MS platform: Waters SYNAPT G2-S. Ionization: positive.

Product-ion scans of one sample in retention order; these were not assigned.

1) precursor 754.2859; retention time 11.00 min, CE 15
89.060	62
230.152	36
386.259	51
397.224	40
451.768	42
465.286	43
487.530	38
562.368	35
640.145	51
710.041	41
710.284	100
716.217	72
717.694	42
720.662	36
721.459	44
733.557	38
737.512	71
738.282	57
741.469	36
741.791	38
742.055	36
743.290	65
743.399	37
743.891	46
744.960	35
746.712	39
752.230	38
752.245	47
752.476	42
752.746	94

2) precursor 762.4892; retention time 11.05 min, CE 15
230.146	50
343.202	59
487.305	100
546.591	65
558.002	52
563.023	50
564.008	59
618.726	48
660.098	73
694.445	56
700.627	54
711.254	72
716.128	72
724.458	87
727.037	63
729.247	66
730.836	96
732.272	59
732.694	47
735.044	78
739.255	46
743.155	49
747.460	65
748.460	61
748.690	46
751.111	59
752.091	54
752.162	65
755.130	56
762.493	57

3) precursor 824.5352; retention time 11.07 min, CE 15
160.142	61
359.218	55
373.895	42
427.252	44
533.328	49
547.341	69
674.093	58
679.792	67
764.479	44
765.483	41
771.651	56
772.769	50
783.492	59
786.566	47
794.009	41
796.505	100
796.514	41
797.503	49
799.940	46
800.967	42
809.318	59
810.159	46
810.914	71
811.319	45
811.706	49
812.180	44
816.676	42
821.836	53
824.540	81

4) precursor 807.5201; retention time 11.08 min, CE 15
89.060	26
184.073	99
436.935	21
553.012	25
587.356	31
604.369	28
607.363	25
623.495	67
624.504	30
637.885	22
662.250	25
674.053	21
747.489	62
749.507	33
753.263	23
762.058	25
763.241	26
770.131	21
773.408	23
776.820	32
779.180	22
785.261	20
785.322	22
791.773	27
792.702	22
796.892	23
804.887	36
807.508	100

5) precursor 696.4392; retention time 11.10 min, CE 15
144.061	36
249.315	33
388.875	33
449.315	34
460.782	32
492.070	68
506.811	39
530.519	63
561.848	41
577.609	36
589.254	38
600.399	51
602.158	36
612.912	80
621.758	36
634.095	48
650.388	41
650.407	37
665.399	43
672.301	57
677.303	50
681.011	37
682.426	35
683.026	36
684.749	51
685.041	36
685.638	38
685.827	45
686.010	43
686.190	36
686.860	100
687.118	68
687.943	34
689.172	58
696.429	33
696.440	78

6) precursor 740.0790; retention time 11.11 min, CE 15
273.888	53
359.205	96
360.879	89
403.755	57
412.907	66
417.259	79
418.955	46
424.014	82
431.269	50
461.278	56
469.375	52
498.004	48
523.328	48
538.636	50
556.353	62
557.842	70
622.044	100
622.717	50
647.804	61
647.999	48
655.666	60
661.400	46
676.709	54
681.273	62
683.654	55
706.430	55
709.640	53
711.656	62
717.942	100
720.194	51
720.206	62
728.702	56
729.599	51
736.962	48
738.148	65
738.491	50

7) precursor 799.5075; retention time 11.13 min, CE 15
176.054	6
184.074	10
184.079	11
283.686	6
438.510	9
439.275	6
468.745	6
517.772	7
523.311	9
607.573	7
609.375	6
611.046	6
622.387	6
624.379	8
659.771	6
664.323	7
709.454	7
717.200	9
764.450	8
773.510	6
775.468	7
782.507	6
785.120	7
785.288	16
785.490	6
790.005	7
796.286	9
797.836	6
799.502	100

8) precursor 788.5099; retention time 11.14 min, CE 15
184.074	100
185.079	16
252.167	16
373.241	14
435.772	14
491.315	17
500.069	14
505.966	18
568.515	14
584.568	14
612.384	21
621.393	18
637.392	25
659.102	17
662.717	16
688.593	15
688.916	16
701.422	18
722.301	16
761.486	22
761.830	16
765.157	16
765.305	14
786.771	16
788.514	49

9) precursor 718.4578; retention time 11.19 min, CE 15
101.100	32
134.088	30
184.073	63
213.112	29
223.134	30
243.285	27
257.836	31
321.201	29
428.772	51
456.251	40
461.274	29
472.321	39
474.300	34
482.874	30
517.336	37
533.333	34
548.005	53
550.328	27
560.007	30
576.508	30
592.696	40
597.492	38
625.903	32
625.991	100
627.391	34
645.407	42
646.636	36
650.084	55
651.062	32
660.067	37
679.100	34
689.416	37
706.041	34
707.944	44
709.767	34
709.925	39

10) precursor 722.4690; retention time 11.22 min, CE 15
89.062	28
133.086	29
171.120	29
193.134	37
351.224	34
375.236	30
416.749	28
490.131	44
505.297	33
506.314	29
523.992	29
541.583	40
561.361	44
563.412	30
565.354	44
569.365	46
572.559	34
577.364	30
586.965	33
603.616	35
621.629	37
635.153	37
647.894	57
659.090	41
666.481	100
668.487	31
679.429	56
685.244	36
697.848	54
704.939	43
704.951	38
709.230	29
711.447	44
711.772	79
716.458	29
720.658	37

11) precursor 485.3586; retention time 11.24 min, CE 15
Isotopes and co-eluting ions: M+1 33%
62.894	3
79.064	2
81.876	3
92.948	3
94.877	3
107.975	3
127.981	3
135.103	2
143.945	4
144.114	3
172.837	2
173.007	2
193.211	3
198.098	4
220.808	3
243.760	3
276.080	5
292.188	2
316.702	2
325.915	3
326.994	2
365.092	6
365.199	4
393.432	4
409.284	4
430.859	2
439.470	3
448.984	5
459.995	3
467.948	2
471.554	2
475.150	3
475.508	3
481.960	3
482.524	2
485.358	100

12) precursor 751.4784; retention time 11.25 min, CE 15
89.060	51
370.245	48
387.065	40
475.049	62
525.320	69
548.343	45
552.527	40
581.514	37
604.398	45
656.884	46
659.589	59
668.943	50
669.431	47
689.177	45
691.945	69
697.438	41
703.701	60
708.195	51
721.109	44
724.121	100
726.456	51
727.007	74
727.638	47
728.838	40
731.688	45
741.267	47
741.469	40
745.303	37
745.643	60
751.479	96

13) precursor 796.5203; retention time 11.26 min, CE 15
184.073	19
466.284	10
493.300	9
500.872	13
537.993	8
558.355	8
562.388	15
607.022	8
616.198	9
634.183	10
634.716	10
637.626	9
653.657	9
661.802	9
674.523	8
679.439	12
682.746	12
687.308	17
730.116	8
737.456	9
757.479	11
767.688	9
769.487	9
770.140	13
771.260	11
774.469	9
781.548	11
782.682	17
784.829	11
785.986	9
787.647	8
788.923	9
788.962	9
796.517	100
796.531	24

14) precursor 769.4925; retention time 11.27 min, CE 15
147.102	22
184.071	100
185.078	23
192.133	20
387.730	20
474.285	39
538.009	21
543.000	22
559.009	20
564.849	29
584.019	24
597.957	28
624.641	27
625.182	27
632.383	23
659.593	23
662.909	21
684.100	21
697.770	24
697.927	25
704.764	35
710.245	27
725.439	26
725.961	30
733.803	20
740.826	20
741.273	47
746.468	20
751.974	20
752.480	21
755.677	37
756.069	30
757.639	38
759.075	27
759.498	35

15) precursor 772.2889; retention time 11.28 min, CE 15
89.060	40
184.073	88
413.735	18
417.916	23
551.146	26
552.829	22
651.593	16
666.291	18
666.917	26
673.440	16
683.060	17
688.492	17
690.063	22
693.708	17
706.434	26
731.452	17
743.280	19
743.817	23
760.490	45
760.966	41
761.081	18
761.279	23
762.562	24
762.799	28
768.997	30
770.483	100
770.674	17
770.736	36

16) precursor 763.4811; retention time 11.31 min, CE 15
179.119	22
184.076	37
267.836	31
364.735	33
415.264	21
435.277	26
448.290	32
467.309	33
476.290	26
534.824	23
556.093	21
557.347	22
569.610	32
602.696	24
607.047	21
675.411	25
678.220	30
712.800	28
719.763	25
727.418	41
732.068	22
738.190	32
744.118	25
750.451	23
752.276	34
753.085	21
755.633	52
757.035	46
761.885	41
761.968	23
763.481	100

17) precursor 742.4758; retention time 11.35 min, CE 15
89.060	52
159.141	45
184.074	63
224.802	52
375.739	53
419.265	71
427.768	41
436.942	44
450.946	45
496.907	51
545.333	44
550.546	100
565.548	72
603.544	42
606.627	48
607.023	55
616.910	50
631.912	60
637.637	42
638.790	69
666.987	47
671.950	99
688.640	63
690.770	59
700.682	41
703.711	72
708.848	69
731.204	54
731.617	80
734.763	56
736.132	48
739.322	58
740.796	66
740.953	80
740.974	61

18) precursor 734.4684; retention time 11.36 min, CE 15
87.046	25
131.108	25
285.171	21
388.247	21
442.695	79
471.272	20
491.945	26
504.063	24
504.509	21
511.106	32
545.971	25
597.040	38
605.384	22
620.394	20
643.395	26
645.088	25
652.364	27
685.635	36
687.373	23
706.116	20
720.651	27
720.854	22
721.961	48
723.451	36
723.957	55
732.663	28
732.719	29
734.466	100

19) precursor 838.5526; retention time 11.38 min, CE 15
138.081	52
193.136	66
273.179	60
407.011	53
440.940	41
504.554	68
507.978	66
631.170	54
717.135	43
723.729	49
738.651	60
739.435	86
751.489	43
762.632	79
762.726	48
780.119	45
786.450	62
800.628	43
802.153	100
811.123	48
812.602	47
815.538	49
821.201	54
823.907	66
826.172	72
827.522	65
828.714	59
830.134	49
830.714	49
835.858	70
838.554	73

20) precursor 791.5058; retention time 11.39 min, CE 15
430.258	30
461.083	26
539.004	27
563.857	30
591.048	26
606.070	45
648.925	27
676.179	27
676.434	55
709.762	35
711.435	39
728.978	32
733.288	35
764.268	38
764.492	40
765.135	32
765.882	26
767.076	46
769.482	27
779.271	70
779.283	48
781.501	37
782.178	29
785.986	45
791.500	100

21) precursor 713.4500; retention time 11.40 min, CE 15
147.105	44
268.922	51
303.217	57
351.211	51
360.681	40
394.487	52
454.256	59
454.960	40
493.787	52
501.065	40
509.844	39
519.311	53
545.823	71
563.677	60
567.345	51
573.047	44
584.869	59
591.659	49
593.359	44
609.860	40
620.158	70
622.284	46
632.894	39
633.446	68
637.543	88
653.440	63
659.912	40
666.170	49
675.423	100
694.439	53
700.766	40
701.026	84
703.172	58
708.638	51
709.441	70
710.100	38

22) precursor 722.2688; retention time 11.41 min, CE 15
89.059	37
327.220	50
351.829	34
384.905	33
432.015	34
436.404	35
464.957	39
474.955	35
542.529	46
547.340	34
563.350	34
580.610	43
594.838	38
601.590	46
607.369	99
609.641	34
610.633	48
633.185	72
643.055	47
655.475	63
657.015	38
688.402	36
689.935	54
692.267	77
692.676	42
694.189	45
697.841	37
704.463	40
706.791	59
707.177	45
708.203	41
709.602	56
712.035	100
714.404	42
718.830	39
720.659	52

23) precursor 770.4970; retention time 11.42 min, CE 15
159.136	24
184.073	100
401.909	24
435.930	23
441.775	25
461.273	21
499.968	21
503.968	20
531.129	47
539.675	24
577.341	25
621.290	21
627.911	41
659.749	20
665.417	20
673.425	29
674.422	24
710.451	20
714.800	22
717.358	52
717.469	25
728.506	22
739.593	23
746.082	48
755.977	47
756.289	24
757.958	27
758.471	53
760.274	21
768.619	55
768.953	20
770.497	56

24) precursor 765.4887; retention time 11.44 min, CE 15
187.236	45
370.431	45
372.228	47
451.943	60
483.308	58
538.645	49
546.351	62
562.544	50
562.671	45
578.345	77
591.381	77
638.200	47
660.105	60
664.421	49
678.880	73
679.918	45
706.444	45
730.032	100
734.208	45
740.877	60
742.582	91
744.036	76
745.450	68
748.145	47
753.282	51
755.484	67
755.964	49
757.684	50
765.478	98
765.491	76

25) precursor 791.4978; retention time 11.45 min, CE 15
86.092	28
133.087	32
184.074	52
421.070	28
464.652	26
515.321	45
518.654	28
538.064	32
558.823	30
584.361	26
593.238	27
622.730	48
660.660	38
670.715	37
708.086	28
723.663	34
742.740	39
743.559	34
748.783	30
763.493	32
764.087	48
776.500	34
776.680	33
782.000	36
782.979	39
791.499	100

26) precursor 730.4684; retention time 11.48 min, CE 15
89.060	76
303.183	45
374.227	46
442.683	42
448.267	87
519.316	44
523.328	47
542.947	63
550.289	54
557.548	48
571.115	47
577.867	52
583.341	58
597.881	43
609.775	68
642.813	47
673.431	45
677.078	52
677.423	41
680.743	41
687.431	48
701.190	66
705.111	56
705.611	49
712.213	47
712.442	87
717.864	49
718.467	44
719.126	62
719.446	52
720.340	100
727.158	43
728.626	67
730.479	80

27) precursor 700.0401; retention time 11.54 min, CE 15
133.085	23
184.075	82
367.194	21
369.295	24
375.223	32
439.237	26
466.759	21
475.300	42
475.958	36
482.015	23
498.055	31
519.339	21
529.917	33
533.584	32
537.284	21
566.374	51
577.351	45
593.361	21
604.776	26
611.112	47
613.099	39
620.727	22
623.275	100
642.476	26
659.900	51
668.775	23
672.576	47
674.757	33
676.740	40
681.167	24
685.429	24
688.067	22
690.106	28
696.825	40
700.043	43

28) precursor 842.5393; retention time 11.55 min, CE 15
316.943	35
342.727	44
447.242	45
460.542	39
463.445	100
495.685	41
544.884	37
566.692	35
607.413	66
643.628	89
698.235	36
719.124	41
727.939	49
730.406	34
764.679	50
766.442	39
783.423	59
798.891	42
807.737	53
811.122	73
812.753	36
813.519	50
816.976	36
817.294	64
825.763	44
828.734	88
829.669	51
829.869	44
832.166	53
840.293	50
840.729	39

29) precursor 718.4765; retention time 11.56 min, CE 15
59.050	43
387.235	46
403.250	49
469.280	50
481.794	46
518.330	48
527.689	54
563.355	53
567.096	69
568.342	65
582.700	38
583.033	42
586.708	50
597.487	41
610.128	48
614.389	55
616.631	81
650.165	57
660.078	40
664.662	46
669.425	41
672.173	41
673.151	40
687.115	40
689.592	77
694.641	52
700.446	89
706.453	74
707.935	43
716.932	100

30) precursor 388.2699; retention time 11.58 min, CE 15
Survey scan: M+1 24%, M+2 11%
58.066	3
65.072	8
79.103	3
86.005	3
88.022	50
89.024	5
96.928	4
103.141	6
119.993	5
120.073	7
122.119	6
128.917	4
182.014	4
184.011	3
184.079	3
184.888	3
195.786	3
202.130	3
211.760	3
236.180	3
248.224	4
263.785	4
265.093	4
283.286	3
291.955	5
302.867	3
312.017	3
312.388	3
333.151	4
342.023	3
343.135	4
349.929	3
364.156	3
366.779	5
386.404	7
388.269	100

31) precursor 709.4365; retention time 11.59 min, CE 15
327.078	14
328.081	4
383.139	22
384.143	6
435.512	5
439.202	38
440.201	13
440.210	16
441.211	4
457.757	5
460.946	6
495.262	100
496.264	33
496.279	5
515.188	6
540.582	7
551.318	11
551.332	21
552.328	14
552.340	5
561.450	7
577.860	5
594.628	5
607.382	20
607.397	22
607.413	5
608.385	9
608.401	8
618.899	5
624.144	5
655.404	5
662.409	9
663.451	51
664.458	29
665.454	7
709.440	18

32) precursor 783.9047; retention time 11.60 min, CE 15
63.030	6
86.097	8
184.074	100
258.140	5
437.280	7
448.785	7
466.276	5
489.326	7
534.842	6
536.821	6
537.258	8
557.010	7
558.661	5
578.018	7
581.693	8
600.037	9
617.013	6
628.237	15
641.383	7
643.633	8
648.898	6
649.427	6
677.635	7
686.189	10
697.132	6
700.939	6
705.940	7
709.185	7
713.470	12
728.273	10
742.478	11
744.131	10
751.809	5
762.910	7
779.442	7
782.348	7

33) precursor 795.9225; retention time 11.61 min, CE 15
60.953	38
86.096	26
159.139	28
184.072	78
263.157	32
273.189	41
401.253	26
416.250	30
424.265	28
469.487	27
515.444	26
540.835	45
597.435	28
608.372	37
612.501	51
613.623	65
631.888	49
632.570	27
642.648	44
651.536	31
654.591	27
655.302	31
686.211	27
687.957	28
695.672	34
703.943	53
710.913	31
736.516	30
737.445	93
738.452	38
743.459	33
762.975	100
769.404	30
772.871	27
774.920	27
788.497	55

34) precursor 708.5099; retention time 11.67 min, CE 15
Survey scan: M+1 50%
327.078	10
383.140	17
384.145	4
439.203	41
440.206	13
441.210	3
495.265	100
496.268	33
497.273	7
551.327	59
552.330	24
553.336	6
607.390	59
608.393	29
609.397	5
663.452	89
664.456	50
665.448	4
665.462	8
708.509	13

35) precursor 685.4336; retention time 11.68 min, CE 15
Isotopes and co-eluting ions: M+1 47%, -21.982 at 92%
685.434	100

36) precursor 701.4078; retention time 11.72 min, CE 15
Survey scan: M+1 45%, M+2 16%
57.089	1
80.001	1
99.863	1
99.869	1
99.874	1
99.893	1
100.068	2
100.110	1
100.120	1
184.070	2
184.076	1
359.959	1
376.305	1
383.146	1
403.734	1
412.754	1
417.796	1
421.737	1
422.508	1
431.274	1
439.206	1
495.263	5
521.567	1
545.392	1
551.327	3
607.372	1
607.392	2
619.484	1
654.586	1
663.437	1
663.450	3
663.463	1
689.822	1
692.657	1
695.937	1
701.408	100

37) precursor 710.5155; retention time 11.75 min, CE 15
327.078	10
328.075	3
328.084	4
383.141	17
384.144	18
385.147	3
439.202	25
440.207	45
441.210	8
442.210	2
495.264	47
496.268	95
497.271	29
498.262	2
551.327	24
552.330	82
553.336	18
607.388	11
608.385	23
608.395	66
609.395	30
663.451	10
664.456	100
665.458	24
665.474	5
666.469	7
710.505	3

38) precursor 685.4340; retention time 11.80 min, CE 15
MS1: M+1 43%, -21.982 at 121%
685.435	100

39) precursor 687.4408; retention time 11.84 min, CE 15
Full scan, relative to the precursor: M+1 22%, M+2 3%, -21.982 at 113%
89.061	6
207.924	6
271.154	7
298.176	7
380.747	5
387.226	4
400.227	15
461.030	8
467.266	12
471.955	9
479.973	9
481.558	7
495.316	7
512.119	9
512.318	9
513.020	7
527.995	12
528.384	7
536.834	6
544.004	7
554.016	8
593.558	7
598.037	8
621.872	6
625.887	8
642.201	6
649.412	5
656.080	8
657.379	6
660.883	5
667.350	20
677.445	5
677.982	7
680.764	10
685.436	8
687.445	100

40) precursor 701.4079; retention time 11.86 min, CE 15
75.937	2
184.075	5
205.259	2
215.148	2
296.684	2
324.014	2
388.034	2
420.849	2
439.507	3
469.049	2
495.268	2
495.478	2
506.324	2
507.292	3
525.328	2
546.127	2
549.141	2
554.755	3
578.677	2
579.365	2
607.391	2
607.516	2
625.381	2
638.989	2
651.981	2
653.250	2
664.482	2
665.061	2
666.556	2
686.421	2
688.577	4
689.261	2
696.675	2
699.675	2
699.871	3
701.408	100
